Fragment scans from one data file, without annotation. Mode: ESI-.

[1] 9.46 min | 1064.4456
96.9696/999
281.2495/864
726.5492/595
78.9586/545
300.8657/207
216.9297/153
948.4600/148
318.8747/134
726.7533/127
385.7098/111
74.0126/95
252.1508/93

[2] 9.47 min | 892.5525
333.2808/999
281.2495/547
794.5710/415
309.2806/139
307.2648/130
96.9697/100
140.0118/99
305.2507/63
283.2638/51
152.9961/48
241.0135/42
78.9588/40
478.2950/37
500.9881/34
196.0382/32
114.0030/32
370.9370/30
218.9117/30
387.6922/26
277.1912/25

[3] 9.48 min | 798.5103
281.2490/999
253.2175/819
700.5298/411
255.2336/100
464.3145/83
96.9697/61
78.9587/30
254.2215/26
418.2743/25
436.2851/22
446.2998/18
391.4781/17
196.0387/16
353.1112/16
391.2299/16
324.3987/16
61.0217/15
98.0338/14

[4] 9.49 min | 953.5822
96.9697/999
78.9587/327
855.6035/186
743.6093/167
542.8009/42
176.9355/39
508.1479/38
653.2981/38
716.0417/37
222.1814/35
110.9208/35

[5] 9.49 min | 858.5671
96.9698/999
78.9590/206
281.2479/42
283.2630/38
746.5834/33
249.1051/30
305.2515/28
539.3010/28
85.9911/27
184.1002/26

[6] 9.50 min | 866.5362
305.2497/999
283.2656/480
768.5497/191
78.9587/120
162.1907/119
337.3108/114
823.7928/111
480.3064/104
309.2789/102
542.5702/100

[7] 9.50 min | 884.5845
96.9697/999
78.9589/340
91.3242/122
87.6970/21
89.7295/20
200.3988/20
114.2541/20
116.6884/18
79.3086/18
183.0989/18
64.6085/17

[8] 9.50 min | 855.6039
96.9697/999
78.9588/288
743.6126/81
295.2621/31
281.2486/30
168.0441/25
589.7484/22
757.5642/21
588.7987/20
99.9116/18
693.0721/18
250.1875/17

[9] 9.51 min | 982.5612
96.9697/999
78.9589/286
176.9366/166
194.9467/54
963.9649/38
885.5980/37
510.0930/36
493.7372/35
878.5946/35
94.0255/32
236.8112/31
73.8930/26

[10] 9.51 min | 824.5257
281.2490/999
307.2649/390
726.5473/284
279.2334/113
462.3003/75
403.2604/50
78.9588/43
96.9696/38
444.2885/30
282.2535/30
727.5533/26
436.2842/15
737.5488/13
418.2759/13
140.0120/11

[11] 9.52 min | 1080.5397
96.9697/999
78.9588/385
176.9364/329
194.9472/251
884.5821/65
323.2364/31
171.0702/28

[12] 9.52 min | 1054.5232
96.9696/999
176.9366/279
194.9469/263
78.9586/202
858.5742/108
561.5777/59
195.8909/52
74.9828/49

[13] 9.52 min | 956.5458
96.9697/999
78.9588/203
176.9363/158
194.9471/66
186.8746/41
704.4412/39
201.8842/35
133.9491/30

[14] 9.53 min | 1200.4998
216.9288/999
198.9179/408
96.9697/285
314.9057/88
176.9369/70
1185.6385/59
177.0047/54
510.0829/46

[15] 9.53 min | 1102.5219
216.9285/999
198.9185/568
96.9695/470
78.9587/284
1073.2677/55
770.4741/46
266.7146/45
184.8700/45

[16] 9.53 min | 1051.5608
96.9698/999
855.5967/561
78.9589/195
376.8179/168
743.6115/156
781.7468/151
568.1124/129
892.8444/126
242.9358/123
277.0424/117

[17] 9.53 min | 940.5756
337.3101/999
755.5618/751
152.9958/480
96.9698/407
281.2478/407
78.9588/385
842.5923/369
473.3044/338
389.0151/107
253.2180/105
426.4290/101
542.3500/96
813.8361/93
517.7664/88
482.1930/88
429.2658/82
133.1685/73

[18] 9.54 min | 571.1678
473.1905/999
474.1914/41
491.2044/30
177.9089/27
486.1649/24
76.0908/20
55.0096/17

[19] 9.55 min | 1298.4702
216.9285/999
198.9170/451
96.9697/150
314.9078/129
296.8956/78
1101.4612/76
843.9078/75
494.2143/72
194.9473/68
542.7641/67
454.0675/65
428.8855/65
399.3472/61

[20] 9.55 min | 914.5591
311.2971/999
729.5458/808
152.9957/449
281.2492/448
816.5815/245
447.2893/197
283.2628/162
78.9590/151
469.4834/128
225.1261/111
102.8799/103
104.0532/101

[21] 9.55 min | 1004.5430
198.9191/999
96.9699/887
216.9290/541
78.9587/388
481.2969/109
255.1093/103
420.7614/99
385.9892/99

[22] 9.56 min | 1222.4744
300.8665/999
318.8755/978
336.8872/752
216.9291/559
96.9697/197
198.9179/164
544.0126/164
345.2216/151
381.7596/137
103.8780/133
207.2288/132

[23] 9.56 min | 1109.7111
152.9962/999
253.2171/181
78.9587/165
1109.7056/163
227.2021/120
1050.3196/103
299.0154/100
306.9558/99
826.8442/98
153.1253/97
118.0209/77

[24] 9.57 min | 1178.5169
96.9697/999
884.5786/530
194.9464/299
176.9359/159
312.3447/82
359.3679/80
186.9960/74

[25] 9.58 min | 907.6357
96.9697/999
78.9587/299
795.6459/209
108.9669/61
298.9286/51
149.8896/48

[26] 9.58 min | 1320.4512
318.8774/999
300.8674/902
336.8889/763
216.9288/217
396.8324/120
640.9936/116
423.6927/115
112.1513/110
198.9183/110
253.1261/109
145.1667/94

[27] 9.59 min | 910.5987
96.9697/999
78.9588/319
281.2496/15
491.4986/14

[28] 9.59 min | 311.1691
311.1694/999
183.0126/31

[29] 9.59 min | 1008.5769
96.9697/999
78.9588/319
176.9359/180
194.9472/114
305.2483/97
283.2642/34
297.7570/30
343.2997/29
787.8044/28
87.9820/26
87.9758/20

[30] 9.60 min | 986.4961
305.2491/999
768.5590/497
283.2646/323
96.9699/210
888.5110/191
78.9588/102
480.3106/49
216.9284/42
623.1767/29
140.0116/29
134.0715/28
382.7369/25
136.1460/25
90.0157/24
76.0290/23
122.0623/22

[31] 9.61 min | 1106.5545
96.9698/999
78.9588/431
305.2500/245
176.9364/179
194.9468/173
910.5974/173
768.5609/74
198.9182/54
216.9297/53
318.8746/53
990.4716/52
283.2649/40
592.8447/39
300.8680/34
193.1421/32
770.6172/31
175.1355/30

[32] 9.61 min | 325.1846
325.1851/999
183.0128/12
175.0852/11
141.0887/11
142.0117/10
100.9084/9

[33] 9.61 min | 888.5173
305.2493/999
283.2653/402
768.5571/289
96.9697/142
306.2520/42
78.9589/36
468.3850/33
399.1640/30
425.7675/29
104.8753/26
89.9366/25

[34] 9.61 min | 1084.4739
305.2491/999
888.5217/581
768.5587/523
216.9295/448
96.9699/400
78.9589/284
152.9965/271
283.2653/213
198.9182/135
480.3115/103
820.3465/72
380.9094/62
208.0461/55

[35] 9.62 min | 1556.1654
305.2491/999
283.2650/437
768.5611/421
480.3093/56
899.9017/55
305.2146/52
542.6957/52
542.7750/49
798.1851/46
687.7708/42
546.1872/40
198.3025/38
284.7594/36
265.2392/36
179.8248/35
282.7728/34
137.4072/29
146.9618/28
113.7533/24

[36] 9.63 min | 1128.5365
216.9284/999
198.9189/647
96.9696/419
78.9587/126
1006.5861/95
338.0973/72

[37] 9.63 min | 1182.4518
216.9282/999
888.5150/893
305.2519/556
96.9694/224
90.1227/178

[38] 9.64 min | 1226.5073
216.9290/999
198.9188/602
96.9698/327
314.9051/81
300.8661/74
877.7764/72
386.8966/70
305.2477/68
136.0046/62
352.2889/61
87.9154/53

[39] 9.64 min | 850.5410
307.2647/999
752.5633/227
462.3003/61
78.9588/23
281.2493/21
279.2342/21
813.3561/17
444.2878/17
308.2680/16
621.1907/16
96.9699/14
65.9688/13
378.2434/13
264.7802/12
156.1139/11

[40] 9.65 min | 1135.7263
152.9961/999
253.2183/442
1135.7238/284
281.2501/270
78.9587/216
671.4686/125
407.2208/109
389.2104/105
816.8833/71
247.9906/64
129.1052/63
93.9565/62
89.1168/61
152.1532/56

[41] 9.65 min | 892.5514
305.2492/999
309.2806/412
794.5765/268
331.2651/146
140.0121/53
506.3262/43
152.9960/35
283.2650/35
526.7562/34
225.1581/28
207.1532/26
500.3568/25
161.8778/24
96.9698/24
106.1153/23
237.7682/23
92.1180/22
110.9008/22
78.9586/22
90.8684/21
101.0826/20

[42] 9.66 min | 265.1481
265.1482/999
96.9602/274
224.2619/9
160.0462/9
92.9970/8

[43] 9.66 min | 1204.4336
96.9698/999
305.2491/386
318.8756/351
216.9287/321
194.9481/281
176.9364/244
336.8891/217
910.5931/216
768.5577/211
960.9860/209
911.1505/195
1025.5790/184
751.3212/180
588.3669/179
168.9463/177
123.0378/159

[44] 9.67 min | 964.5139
305.2497/999
293.0086/311
468.8611/262
128.1485/261
287.7044/225

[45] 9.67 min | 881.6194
96.9699/999
78.9586/143
216.9625/139
433.2344/136
377.9086/134
551.1501/128
302.3640/127
441.0360/118
405.1381/116
220.2019/115

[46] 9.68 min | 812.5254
281.2486/999
714.5466/334
535.0073/70
141.0160/68
271.0268/65
339.1730/63
161.0985/62

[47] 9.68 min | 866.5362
305.2491/999
283.2644/381
768.5590/235
480.3088/61
140.0119/35
306.2519/34
196.0390/29
768.6871/15
96.9693/15
769.5593/12
78.9589/10

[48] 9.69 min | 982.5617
96.9697/999
78.9588/288
176.9361/166
194.9468/62
529.9117/38
720.0884/30
232.2467/30
556.7506/30
439.0827/29
87.9107/23

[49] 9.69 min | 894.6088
96.9696/999
78.9589/284
305.2494/72
181.9683/58
88.0456/55
294.2524/55
539.3138/53
158.0693/48
244.9889/47
76.0342/46

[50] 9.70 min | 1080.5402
96.9696/999
78.9588/430
176.9361/316
194.9466/227
884.5762/122
986.4117/67
244.0853/61
303.9362/58
121.9481/55
76.8790/54
316.2051/53
494.4739/53
357.6543/52

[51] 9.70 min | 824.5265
279.2328/999
281.2490/576
307.2646/565
726.5472/493
733.2053/69
592.1503/63
757.0371/58
654.9128/52
484.1168/52
87.9272/49
126.0195/46
274.0616/46
58.0062/39

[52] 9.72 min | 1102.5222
216.9291/999
198.9183/880
78.9588/520
96.9696/511
592.0146/143
90.8614/142

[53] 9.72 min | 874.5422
329.2504/999
776.5582/507
464.3161/153
543.6176/151
741.6726/147
151.9059/140
256.2779/128
64.0654/103

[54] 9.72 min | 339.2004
339.2001/999
67.0893/22
113.0689/20
163.9937/20

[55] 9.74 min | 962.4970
281.2491/999
744.5579/601
283.2648/356
96.9696/287
864.5323/208
198.9176/119
309.2812/98
78.9586/92
255.2344/74
268.7654/73
937.9940/72
650.4980/72
640.1108/71
216.9281/68
226.2196/67
717.2802/64
469.8683/62
123.9095/62
74.9841/61
108.0308/58
72.0623/58

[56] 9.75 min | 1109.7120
152.9962/999
1109.7000/351
78.9586/279
281.2484/123
253.2174/102
1040.9896/85
533.8387/77
197.7895/75
941.5199/73
867.5049/70
426.4034/69
964.6563/68
194.9478/67
456.7606/65
138.8630/63
538.4711/62

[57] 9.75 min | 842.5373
281.2490/999
283.2646/314
744.5584/236
152.9961/103
337.3117/103
755.5618/79
78.9588/74
365.3430/63
309.2808/51
311.2957/46
473.3028/43
480.3088/32
96.9696/32
282.2517/31
140.0120/31
745.5644/30
333.2801/29
255.2325/29
339.3276/28
253.2177/23
196.0381/23
305.2491/22

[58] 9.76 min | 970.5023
305.2495/999
333.2809/615
752.5683/483
872.5281/249
96.9699/137
791.2272/80
729.5504/77
78.9592/77
435.3538/72
238.2733/72
867.9669/71
233.8832/69
248.1036/69
105.8709/69
465.3982/65
474.9903/61
414.2795/61
105.8600/59
133.0783/56

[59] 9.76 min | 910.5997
96.9697/999
78.9588/310
112.0745/27
278.9200/27
461.1495/27
149.8378/23
183.9837/21
75.0705/20

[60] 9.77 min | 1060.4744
281.2491/999
216.9285/734
864.5198/712
744.5598/536
283.2649/346
198.9183/327
96.9697/295
78.9587/100
755.5640/66
581.3562/59
495.8853/52
139.1033/50

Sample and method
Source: Homo sapiens
Mass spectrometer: Thermo Q Exactive Orbitrap
Sample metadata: method: negative polarity, reversed-phase C18; strain: LNCaP AI; extract: butanol-methanol (1:1); material: LNCaP AI cells; chromatography: Reversed phase; Acquity CSH C18 (100 x 2.1mm, 1.7um)
Data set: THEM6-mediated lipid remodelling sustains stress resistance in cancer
